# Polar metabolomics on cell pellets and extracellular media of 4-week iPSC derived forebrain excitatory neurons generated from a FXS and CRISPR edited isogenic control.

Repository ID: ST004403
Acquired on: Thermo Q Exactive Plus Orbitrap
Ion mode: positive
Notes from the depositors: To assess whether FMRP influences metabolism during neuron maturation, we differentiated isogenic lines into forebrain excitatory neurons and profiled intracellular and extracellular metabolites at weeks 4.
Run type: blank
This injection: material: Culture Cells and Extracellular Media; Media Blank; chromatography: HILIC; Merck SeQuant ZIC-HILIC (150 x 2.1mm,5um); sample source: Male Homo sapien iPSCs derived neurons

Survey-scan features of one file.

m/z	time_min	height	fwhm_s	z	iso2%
414.101	7.74	2.2e5	7	-	-
123.067	7.74	1.9e5	21	-	-
436.083	7.74	1.9e5	6	-	-
103.053	7.74	1.7e5	10	-	-
85.029	7.74	1.7e5	10	-	-
214.012	7.74	1.7e5	9	-	-
105.045	7.74	1.6e5	36	-	-
295.043	7.74	1.5e5	7	-	-
76.040	7.74	1.3e5	20	-	-
318.097	7.74	1.3e5	10	-	-
263.082	7.74	1.2e5	6	-	-
364.121	7.74	1.2e5	13	-	-
202.108	7.74	1.2e5	24	-	-
180.062	7.76	2.5e5	21	-	-
82.053	7.76	2.4e5	11	-	-
94.046	7.76	1.7e5	14	-	-
165.033	7.76	1.1e5	11	-	-
160.097	7.76	1.1e5	19	-	-
241.154	7.76	1.0e5	46	-	-
391.284	7.76	9.6e4	49	-	-
292.103	7.79	6.7e5	14	-	-
392.151	7.79	3.3e5	6	-	-
139.050	7.79	2.7e5	10	-	-
353.036	7.79	2.0e5	13	-	-
173.092	7.79	1.6e5	26	-	-
212.212	7.79	1.4e5	24	-	-
314.084	7.79	1.2e5	9	-	-
252.048	7.79	1.2e5	17	-	-
119.086	7.79	9.2e4	40	-	-
156.058	7.81	4.5e5	17	-	-
287.028	7.81	4.0e5	11	-	-
156.139	7.81	3.9e5	17	-	-
331.054	7.81	2.3e5	11	-	-
156.054	7.81	2.1e5	11	-	-
128.082	7.81	1.7e5	33	-	-
111.069	7.83	8.3e5	9	-	-
115.089	7.83	4.8e5	14	-	-
377.185	7.83	3.0e5	21	-	-
144.102	7.83	2.7e5	7	-	-
288.026	7.83	2.3e5	14	-	-
394.175	7.83	1.4e5	9	-	-
124.041	7.83	1.3e5	34	-	-
171.153	7.83	1.1e5	21	-	-
332.052	7.83	1.1e5	7	-	-
278.248	7.83	1.1e5	17	-	-
154.123	7.83	8.4e4	20	-	-
390.045	7.86	7.5e5	17	-	-
81.045	7.86	5.6e5	17	-	-
367.164	7.86	3.7e5	24	-	-
370.064	7.86	2.2e5	17	-	-
411.128	7.86	1.5e5	23	-	-
153.102	7.86	1.4e5	41	-	-
97.992	7.86	1.4e5	21	-	-
82.053	7.88	6.2e5	16	-	-
146.165	7.88	4.5e5	99	-	-
200.067	7.88	3.9e5	17	-	-
107.061	7.88	3.7e5	27	-	-
568.095	7.88	2.5e5	16	-	-
133.063	7.88	2.4e5	13	-	-
253.078	7.88	1.5e5	9	-	-
186.112	7.88	1.3e5	43	-	-
156.087	7.90	6.8e5	21	-	-
90.055	7.90	5.6e5	11	-	-
138.066	7.90	4.5e5	26	-	-
566.099	7.90	4.2e5	20	-	-
567.098	7.90	3.9e5	11	-	-
333.128	7.90	3.4e5	17	-	-
757.101	7.90	3.3e5	13	1	-
756.105	7.90	3.2e5	11	-	-
254.021	7.90	3.1e5	21	-	-
110.066	7.90	3.0e5	16	-	-
377.092	7.90	2.3e5	23	-	-
371.059	7.90	1.7e5	16	-	-
280.092	7.90	1.7e5	16	-	-
238.092	7.90	1.5e5	11	-	-
723.153	7.90	1.2e5	10	-	-
393.041	7.90	1.2e5	14	-	-
522.135	7.93	4.2e5	9	1	30
179.056	7.93	4.2e5	20	-	-
755.105	7.93	3.2e5	13	-	-
139.050	7.93	2.9e5	7	-	-
110.077	7.93	2.8e5	18	-	-
252.144	7.93	2.2e5	21	-	-
532.148	7.93	2.0e5	10	-	-
544.117	7.93	2.0e5	14	-	-
150.103	7.93	1.8e5	34	-	-
722.155	7.93	1.6e5	13	-	-
110.078	7.93	1.5e5	16	-	-
150.066	7.93	1.3e5	20	-	-
129.139	7.93	1.2e5	20	-	-
333.116	7.95	3.2e5	18	-	-
405.021	7.95	2.6e5	18	-	-
158.077	7.95	2.2e5	23	-	-
94.062	7.95	2.1e5	9	-	-
600.134	7.95	1.4e5	16	-	-
343.054	7.95	8.6e4	13	-	-
110.068	7.97	4.4e5	20	-	-
156.014	7.97	3.3e5	9	-	-
211.029	7.97	2.1e5	30	-	-
108.056	7.97	1.5e5	47	-	-
297.104	7.97	1.1e5	14	-	-
165.051	8.00	4.8e5	16	-	-
209.033	8.00	4.5e5	36	-	-
391.101	8.00	4.5e5	9	-	-
184.079	8.00	1.7e5	21	-	-
356.099	8.00	1.6e5	14	-	-
721.154	8.00	1.6e5	11	-	-
407.017	8.00	1.4e5	13	-	-
116.127	8.00	1.3e5	57	-	-
219.085	8.00	1.3e5	17	-	-
113.046	8.00	8.5e4	13	-	-
391.042	8.02	6.6e5	14	1	-
203.053	8.02	5.9e5	11	-	-
355.097	8.02	3.9e5	17	-	-
253.023	8.02	3.8e5	34	-	-
569.111	8.02	1.7e5	14	-	-
255.018	8.02	1.6e5	23	-	-
261.088	8.02	1.5e5	13	-	-
99.067	8.02	1.2e5	44	-	-
240.095	8.02	1.1e5	23	-	-
124.024	8.02	9.5e4	11	-	-
385.003	8.02	5.6e4	6	-	-
156.089	8.05	4.3e5	7	-	-
318.130	8.05	3.8e5	20	-	-
219.073	8.05	1.7e5	21	-	-
238.067	8.05	1.6e5	14	-	-
148.043	8.05	1.0e5	9	-	-
349.093	8.05	9.7e4	17	-	-
275.103	8.05	7.6e4	23	-	-
134.071	8.07	3.4e5	46	-	-
97.040	8.07	2.1e5	43	-	-
184.046	8.07	1.4e5	14	-	-
112.112	8.07	1.4e5	47	-	-
181.028	8.07	1.3e5	17	-	-
172.097	8.07	1.1e5	99	-	-
200.165	8.07	1.0e5	39	-	-
182.081	8.07	9.9e4	39	-	-
455.186	8.07	9.7e4	14	-	-
199.108	8.07	9.6e4	63	-	-
217.129	8.07	7.8e4	13	-	-
213.094	8.07	6.2e4	52	-	-
130.050	8.09	4.7e5	7	-	-
110.061	8.09	2.4e5	41	-	-
127.050	8.09	1.8e5	49	-	-
202.098	8.09	1.2e5	7	-	-
188.128	8.09	9.6e4	34	-	-
113.091	8.09	8.1e4	14	-	-
142.134	8.09	7.7e4	20	-	-
167.048	8.09	6.9e4	9	-	-
167.118	8.09	5.9e4	29	-	-
96.056	8.09	5.6e4	10	-	-
147.077	8.12	6.8e5	13	-	-
127.087	8.12	6.5e5	11	-	-
126.022	8.12	2.1e5	10	-	-
124.041	8.12	1.3e5	16	-	-
280.169	8.12	6.0e4	11	-	-
177.114	8.12	5.6e4	9	-	-
142.123	8.14	3.0e5	24	-	-
216.015	8.14	2.0e5	39	-	-
251.989	8.14	1.5e5	24	-	-
201.044	8.14	1.0e5	30	-	-
169.986	8.14	9.6e4	7	-	-
165.001	8.14	9.0e4	10	-	-
186.076	8.14	9.0e4	10	-	-
153.066	8.14	6.0e4	6	-	-
141.077	8.14	4.5e4	10	-	-
94.049	8.14	4.3e4	13	-	-
146.093	8.16	4.9e5	13	-	-
138.091	8.16	8.6e4	52	-	-
171.146	8.16	5.9e4	10	-	-
268.103	8.19	1.9e5	17	-	-
250.092	8.19	5.6e4	13	-	-
354.076	8.21	1.7e5	16	-	-
543.083	8.21	1.5e5	14	-	-
332.081	8.21	1.3e5	10	-	-
290.085	8.21	1.1e5	19	-	-
310.100	8.21	9.5e4	11	-	-
269.211	8.21	7.1e4	16	-	-
240.181	8.21	7.0e4	19	-	-
436.342	8.21	6.9e4	24	-	-
190.050	8.21	6.7e4	24	-	-
176.093	8.21	5.9e4	19	-	-
136.050	8.21	5.8e4	17	-	-
234.149	8.21	5.0e4	26	-	-
731.164	8.24	6.5e5	11	1	37
70.066	8.24	5.3e5	9	-	-
155.043	8.24	3.8e5	10	-	-
360.150	8.24	1.9e5	14	-	-
116.035	8.24	1.9e5	11	-	-
366.032	8.24	9.8e4	13	-	-
170.129	8.24	8.4e4	22	-	-
708.511	8.24	7.5e4	19	-	-
145.050	8.24	6.4e4	13	-	-
237.164	8.24	5.3e4	11	-	-
161.082	8.24	5.2e4	17	-	-
328.296	8.24	4.9e4	13	-	-
381.079	8.26	8.8e5	14	1	9
87.056	8.26	4.6e5	13	-	-
519.142	8.26	2.8e5	10	-	-
344.050	8.26	1.2e5	14	-	-
